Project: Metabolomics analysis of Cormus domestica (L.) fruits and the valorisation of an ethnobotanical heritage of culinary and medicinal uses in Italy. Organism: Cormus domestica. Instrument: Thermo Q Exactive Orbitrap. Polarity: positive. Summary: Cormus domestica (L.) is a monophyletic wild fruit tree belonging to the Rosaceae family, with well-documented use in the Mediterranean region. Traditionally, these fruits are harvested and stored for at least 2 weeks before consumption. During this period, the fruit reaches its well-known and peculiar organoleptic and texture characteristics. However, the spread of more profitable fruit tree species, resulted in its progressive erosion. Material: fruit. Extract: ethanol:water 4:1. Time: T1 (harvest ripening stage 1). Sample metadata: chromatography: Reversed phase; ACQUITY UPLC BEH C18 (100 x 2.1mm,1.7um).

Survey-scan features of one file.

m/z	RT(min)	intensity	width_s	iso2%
89.0231	0.59	1.6e7	6	-
219.0262	0.61	2.1e7	1	-
85.0283	0.62	9.5e7	2	-
129.0544	0.63	2.8e7	2	-
219.0262	0.63	1.1e7	1	-
229.1544	0.66	1.4e7	4	-
127.0388	0.66	1.1e8	3	-
129.0544	0.66	2.1e7	10	-
222.0605	0.67	1.5e7	5	-
85.0283	0.68	6.7e7	1	-
227.0159	0.68	1.6e7	4	-
85.0283	0.69	8.8e7	9	-
210.0606	0.70	4.2e7	11	1
129.0180	0.70	3.0e7	7	-
139.0024	0.70	1.9e7	6	-
147.0286	0.70	1.8e7	6	-
175.0235	0.70	1.4e7	7	-
193.0341	0.70	9.5e6	11	-
215.0161	0.70	1.0e8	7	1
127.0388	0.71	9.1e7	6	-
145.0494	0.78	5.1e7	2	-
205.0681	0.80	2.2e7	2	-
127.0388	0.82	6.6e7	4	-
85.0283	0.82	4.7e7	4	-
145.0494	0.82	4.6e7	3	-
231.0838	0.82	2.1e7	7	1
127.0388	0.87	6.0e7	1	-
85.0283	0.87	3.7e7	2	-
145.0494	0.87	4.1e7	2	-
127.0388	0.89	5.7e7	3	-
85.0283	0.91	4.0e7	2	-
171.0262	0.93	2.8e7	6	-
85.0283	0.93	3.8e7	2	-
145.0494	0.94	4.1e7	5	-
85.0283	0.97	3.9e7	4	-
127.0389	1.02	4.9e7	3	-
145.0494	1.02	3.4e7	3	-
132.1018	1.05	3.5e7	3	-
127.0389	1.06	5.0e7	26	-
85.0283	1.06	3.4e7	3	-
132.1018	1.07	4.6e7	2	1
231.0839	1.10	5.2e7	13	1
122.0963	1.10	3.1e7	7	-
132.1018	1.14	3.5e7	3	-
145.0494	1.25	2.8e7	3	-
145.0494	1.28	2.7e7	3	-
85.0283	1.37	2.5e7	5	-
145.0494	1.42	2.6e7	11	-
85.0283	1.43	2.3e7	4	-
122.0963	1.45	3.3e7	2	-
122.0963	1.49	4.1e7	2	-
85.0283	1.50	2.2e7	3	-
122.0963	1.53	5.9e7	3	-
127.0389	1.54	3.4e7	3	-
145.0494	1.55	2.4e7	9	-
85.0283	1.55	2.3e7	6	-
122.0963	1.56	7.2e7	2	-
231.0838	1.57	1.2e7	7	-
85.0283	1.67	2.0e7	3	-
85.0283	1.75	2.0e7	1	-
85.0283	1.78	1.9e7	2	-
85.0283	1.82	1.9e7	10	-
166.0862	1.95	2.4e7	10	-
127.0389	2.45	2.5e7	106	-
163.0600	2.49	1.7e7	11	-
117.0545	2.49	1.6e7	12	-
185.0419	2.50	7.8e7	10	1
163.0388	2.78	4.3e7	5	-
152.1068	2.81	1.1e7	8	-
163.0388	2.84	3.4e8	7	-
353.0865	2.84	1.3e7	10	-
377.0843	2.92	6.7e7	11	-
731.1790	2.92	1.8e7	10	9
355.1023	2.93	4.0e8	9	3
135.0439	2.93	1.5e7	9	-
163.0387	2.93	4.9e8	3	1
195.0651	2.93	4.8e7	9	1
181.0493	2.93	2.3e7	9	-
400.1599	2.93	1.7e7	3	3
181.0834	3.12	1.6e7	5	-
209.0783	3.17	2.2e7	5	-
169.0858	3.18	1.8e7	5	-
205.0971	3.21	9.8e7	5	-
188.0705	3.21	5.1e7	5	1
197.0784	3.33	1.6e7	5	-
127.1116	3.34	1.4e7	5	-
155.1541	3.34	1.0e7	4	-
145.1222	3.34	1.0e7	7	-
116.9858	3.35	9.6e6	7	-
185.1148	3.38	3.3e7	7	1
114.0913	3.42	2.1e7	4	-
116.9858	3.45	1.0e7	6	-
147.0439	3.48	2.4e7	2	-
116.9858	3.48	1.0e7	5	-
147.0439	3.52	3.7e7	3	-
339.1075	3.52	2.4e7	4	2
361.0892	3.52	1.6e7	4	3
116.9858	3.58	1.1e7	3	-
232.1542	3.61	9.9e6	4	-
209.0784	3.61	3.2e7	4	1
169.0858	3.61	1.9e7	4	-
204.1230	3.61	1.0e7	3	-
353.0842	3.69	1.0e7	4	3
169.0494	3.70	3.1e7	4	1
116.9858	3.71	1.1e7	3	-
130.1589	3.73	3.7e7	6	-
130.1589	3.75	4.6e7	3	-
116.9858	3.75	1.1e7	1	-
355.1023	3.78	1.6e7	4	3
163.0388	3.78	1.0e7	4	-
116.9858	3.82	1.1e7	3	-
167.0703	3.83	1.4e7	3	-
116.9858	3.87	1.1e7	2	-
197.0784	3.87	4.8e7	3	1
130.1589	3.89	2.2e7	15	-
177.0545	3.89	1.4e7	3	-
369.1178	3.89	9.6e6	3	3
116.9858	3.93	1.2e7	3	-
267.1203	3.94	1.4e7	3	-
138.0912	3.94	2.3e7	3	-
163.0388	3.97	8.0e7	2	1
355.1025	3.97	5.0e7	3	3
377.0842	3.97	2.5e7	3	3
195.0651	3.97	1.1e7	3	-
349.0893	3.99	1.9e7	3	3
185.0807	4.00	1.1e7	3	-
116.9858	4.01	1.1e7	4	-
480.1474	4.02	1.3e7	3	5
267.1203	4.03	1.3e7	3	-
169.0858	4.15	1.5e7	5	-
191.0678	4.18	2.0e7	5	-
389.1780	4.19	1.3e7	4	3
267.1203	4.19	1.8e7	3	-
193.0835	4.21	4.0e7	3	-
111.0804	4.21	1.8e7	3	-
153.0909	4.21	9.6e6	3	-
211.0939	4.23	1.3e7	3	-
291.0863	4.26	3.5e7	3	2
227.1252	4.26	1.6e7	3	-
289.0706	4.32	1.9e7	3	2
193.0835	4.33	2.6e7	3	-
111.0803	4.33	9.6e6	3	-
295.1151	4.37	1.2e7	3	-
153.0545	4.38	1.7e7	3	-
169.0494	4.38	1.2e7	3	-
441.1730	4.39	2.5e7	3	4
257.1382	4.39	9.7e6	3	-
267.1203	4.41	2.3e7	3	1
116.9858	4.41	1.2e7	13	-
425.1417	4.47	1.8e7	3	4
116.9858	4.47	1.2e7	4	-
271.1152	4.57	2.5e7	3	1
283.1152	4.58	1.6e7	4	1
116.9858	4.59	1.4e7	5	-
116.9858	4.61	1.4e7	4	-
409.1830	4.65	1.0e7	3	-
207.1379	4.66	1.8e7	3	-
227.1252	4.66	1.5e7	3	-
271.1152	4.68	3.4e7	3	1
283.1151	4.68	1.4e7	3	-
116.9858	4.69	1.4e7	3	-
283.1151	4.82	1.3e7	3	-
169.0858	4.83	1.2e7	4	-
251.1254	4.89	1.9e7	3	-
116.9858	4.89	1.6e7	9	-
237.1573	4.96	4.2e7	3	1
215.1754	4.96	3.1e7	3	-
116.9858	4.97	1.7e7	4	-
271.1152	4.98	2.6e7	3	1
116.9858	4.98	1.6e7	3	-
210.1099	5.00	9.5e6	3	-
405.1729	5.01	1.1e7	3	3
313.0795	5.02	2.5e7	3	1
291.0976	5.03	6.2e7	3	1
116.9858	5.08	1.6e7	4	-
439.1574	5.10	3.2e7	3	4
434.2018	5.10	1.4e7	3	4
241.0682	5.11	6.2e7	10	-
159.0651	5.11	2.9e7	10	-
236.1128	5.11	1.7e7	10	-
249.1120	5.13	9.6e6	3	-
271.1152	5.17	2.1e7	3	1
116.9858	5.18	1.8e7	9	-
369.1519	5.23	1.5e7	3	2
329.1571	5.26	2.5e7	3	2
109.1011	5.26	1.0e7	3	-
267.1202	5.26	1.1e7	5	-
116.9858	5.28	1.8e7	2	-
116.9858	5.33	1.8e7	5	-
453.3436	5.36	3.2e7	3	4
475.3257	5.37	8.6e7	3	4
237.1096	5.38	1.1e7	4	-
116.9858	5.40	1.9e7	7	-
329.1569	5.46	9.9e6	4	-
251.1253	5.46	1.4e7	4	-
465.1027	5.50	2.7e7	3	5
487.0845	5.50	2.5e7	3	5
487.2145	5.51	1.0e7	3	5
237.1096	5.53	1.8e7	3	-
116.9858	5.53	1.9e7	4	-
611.1604	5.56	1.7e7	3	8
633.1422	5.56	1.2e7	3	7
355.1726	5.58	1.8e7	4	2
116.9858	5.61	2.0e7	3	-
209.1146	5.65	1.1e7	3	-
167.1041	5.65	6.2e7	1	-
167.1041	5.67	7.9e7	2	-
109.1011	5.67	5.0e7	3	-
329.1569	5.68	1.7e7	4	2
127.1116	5.68	1.2e7	3	-
116.9858	5.75	2.1e7	5	-
350.2413	5.76	2.2e7	3	2
328.2592	5.76	1.0e7	3	-
295.1515	5.77	1.3e7	3	-
195.0991	5.78	2.0e7	3	-
239.1253	5.78	2.0e7	3	-
349.2647	5.79	1.7e7	3	-
241.1044	5.80	1.2e7	3	-
116.9858	5.84	2.1e7	2	-
185.1147	5.87	3.8e7	4	-
566.4279	5.90	6.5e7	3	6
588.4101	5.91	1.4e8	3	6
283.7175	5.91	4.8e7	3	-
223.1302	5.95	1.2e7	10	-
123.1167	5.96	1.2e7	10	-
116.9858	6.02	2.2e7	5	-
501.0999	6.03	9.9e6	3	5
405.8066	6.07	1.8e7	3	-
416.7974	6.07	1.1e7	3	-
331.1727	6.10	7.4e7	4	2
237.1097	6.10	4.2e7	3	1
123.0803	6.10	3.7e7	3	-
215.1277	6.11	1.6e7	3	-
419.1885	6.12	2.9e7	3	3
414.2330	6.12	1.2e7	3	3
253.1044	6.14	9.6e6	3	-
116.9857	6.16	2.2e7	2	-
116.9857	6.18	2.3e7	2	-
235.1302	6.21	1.2e7	3	-
116.9858	6.23	2.4e7	4	-
116.9858	6.26	2.3e7	1	-
355.1725	6.28	1.8e7	3	2
462.3484	6.30	1.2e7	3	-
340.2594	6.32	1.0e9	3	-
701.4940	6.32	2.2e8	4	9
679.5119	6.32	2.0e8	3	10
351.2506	6.32	1.4e8	3	-
371.2155	6.33	9.5e6	3	-
359.2324	6.33	3.0e7	4	-
362.2410	6.33	2.6e7	4	-
116.9858	6.43	2.4e7	7	-
123.0803	6.48	1.1e7	3	-
417.1729	6.50	1.7e7	3	3
116.9858	6.55	2.4e7	5	-
231.0902	6.58	1.3e7	3	-
169.1198	6.59	2.5e8	3	-
255.0566	6.59	9.5e6	3	57
111.1167	6.60	8.2e7	3	-
129.1273	6.60	5.3e7	3	-
396.8015	6.62	1.2e9	3	-
814.5775	6.62	1.5e8	4	13
792.5954	6.62	1.2e8	3	14
407.7926	6.62	1.6e8	3	-
415.7744	6.62	3.5e7	4	-
418.7829	6.62	3.5e7	5	-
427.7578	6.62	1.2e7	3	-
423.7604	6.62	1.0e7	3	-
441.1727	6.63	1.2e7	3	-
153.1272	6.63	1.4e7	3	-
116.9858	6.67	2.4e7	3	-
116.9857	6.68	2.6e7	2	-
127.0388	6.73	1.0e7	72	-
116.9858	6.78	2.6e7	3	-
207.1353	6.80	9.5e6	3	-
453.3436	6.85	4.5e8	3	-
464.3346	6.85	8.5e7	3	-
927.6611	6.85	6.7e7	3	16
905.6788	6.85	2.0e7	3	18
475.8267	6.86	2.2e7	5	-
472.3166	6.86	1.9e7	3	-
475.3252	6.87	4.2e7	5	-
116.9858	6.92	2.8e7	8	-
116.9858	6.99	2.9e7	11	-
531.8672	7.04	2.6e7	3	-
509.8855	7.04	5.7e7	3	-
520.8762	7.04	1.9e7	3	-
318.2790	7.05	1.9e7	3	2
227.1251	7.05	2.9e8	3	1
205.1434	7.05	6.2e7	3	1
87.0440	7.05	2.7e7	3	-
222.1698	7.05	1.5e7	3	-
250.2010	7.05	9.7e6	3	-
225.1095	7.24	1.2e7	3	-
318.2790	7.25	1.1e7	3	3
116.9858	7.27	3.0e7	4	-
116.9858	7.34	2.9e7	4	-
318.2790	7.40	1.2e7	3	3
116.9858	7.45	3.1e7	5	-
213.1460	7.46	5.0e7	3	-
116.9858	7.55	3.2e7	7	-
245.0784	7.58	4.8e7	3	1
177.0545	7.58	1.9e7	3	-
149.0232	7.58	1.6e7	3	-
223.0963	7.58	1.3e7	3	-
116.9858	7.60	3.3e7	3	-
318.2790	7.62	1.4e7	3	3
116.9858	7.71	3.4e7	7	-
237.1459	7.71	1.5e7	3	-
158.1538	7.73	3.8e7	3	-
180.1357	7.73	1.4e7	3	-
116.9858	7.74	3.3e7	1	-
116.9858	7.79	3.3e7	3	-
320.2946	7.85	1.0e7	3	2
116.9858	7.90	3.5e7	6	-
318.2790	7.90	1.8e7	3	3
320.2946	8.00	1.2e7	3	3
116.9858	8.02	3.5e7	8	-
172.1694	8.06	1.2e7	3	-
116.9858	8.07	3.7e7	2	-
116.9858	8.10	3.8e7	3	-
183.0804	8.12	7.0e7	3	1
116.9858	8.14	3.6e7	3	-
116.9858	8.20	3.7e7	2	-
318.2791	8.21	2.2e7	3	3
116.9858	8.24	3.8e7	5	-
320.2946	8.32	1.8e7	3	3
116.9857	8.32	3.8e7	2	-
116.9857	8.35	3.8e7	1	-
249.1824	8.40	3.9e7	3	1
227.2003	8.41	2.0e7	3	-
116.9857	8.41	4.1e7	5	-
116.9858	8.47	4.1e7	3	-
320.2947	8.48	2.0e7	3	3
116.9858	8.52	4.0e7	3	-
116.9858	8.56	4.0e7	2	-
116.9858	8.59	4.0e7	2	-
116.9858	8.63	4.1e7	2	-
116.9858	8.65	4.0e7	1	-
239.1617	8.67	5.0e7	4	1
116.9858	8.67	4.2e7	2	-
116.9858	8.71	4.3e7	7	-
214.2528	8.75	5.1e7	3	1
453.1670	8.76	1.5e7	4	7
437.1936	8.77	1.3e8	3	4
415.2116	8.77	4.8e7	3	4
432.2381	8.78	4.5e7	3	4
149.0960	8.78	2.9e7	3	-
851.3971	8.78	1.0e7	3	17
200.2372	8.82	3.9e7	3	1
116.9857	8.83	4.3e7	1	-
116.9858	8.86	4.6e7	5	-
230.2477	8.87	4.2e8	3	1
459.4879	8.87	1.5e7	3	5
320.2946	8.89	2.6e7	3	3
149.0120	8.90	5.2e7	119	-
164.9843	8.90	1.1e7	230	-
116.9858	8.96	4.5e7	3	-
437.1931	9.00	1.7e7	3	4
116.9858	9.02	4.5e7	3	-
346.3102	9.02	9.6e6	3	-
320.2944	9.07	1.4e7	3	4
304.2996	9.08	1.9e9	3	2
91.0542	9.08	1.1e7	3	-
511.3390	9.10	3.2e7	3	6
489.3570	9.10	1.1e7	3	8
116.9857	9.14	4.5e7	1	-
235.1692	9.16	2.6e7	3	-
116.9858	9.17	4.6e7	2	-
116.9858	9.22	4.7e7	2	-
345.2034	9.26	1.7e7	3	2
323.2215	9.26	1.3e7	2	-
335.2190	9.28	2.3e7	4	2
116.9858	9.32	5.0e7	5	-
365.1357	9.35	1.9e7	4	3
116.9858	9.36	4.7e7	1	-
509.3234	9.37	1.1e7	3	6
289.1773	9.39	1.7e7	3	-
249.1848	9.39	1.6e7	2	-
116.9858	9.41	5.0e7	3	-
242.2840	9.43	2.0e7	3	2
301.1410	9.45	1.5e8	3	2
279.1592	9.45	7.3e7	2	2
149.0232	9.45	3.2e7	2	-
269.2473	9.45	1.2e7	3	-
291.2293	9.46	2.5e7	3	2
316.2844	9.47	1.1e7	3	-
345.2034	9.47	1.6e7	3	-
228.2684	9.48	1.5e7	3	-
289.1537	9.49	2.0e7	3	1
267.1717	9.49	1.3e7	3	-
515.5506	9.50	9.5e6	2	7
258.2791	9.50	2.9e8	3	1
116.9858	9.50	5.3e7	9	-
205.0858	9.52	2.0e7	3	-
301.1410	9.53	2.6e8	3	2
279.1592	9.53	1.0e8	3	1
149.0232	9.53	5.7e7	3	-
163.0388	9.53	1.7e7	3	-
579.2925	9.53	1.6e7	2	7
181.0493	9.53	1.4e7	3	-
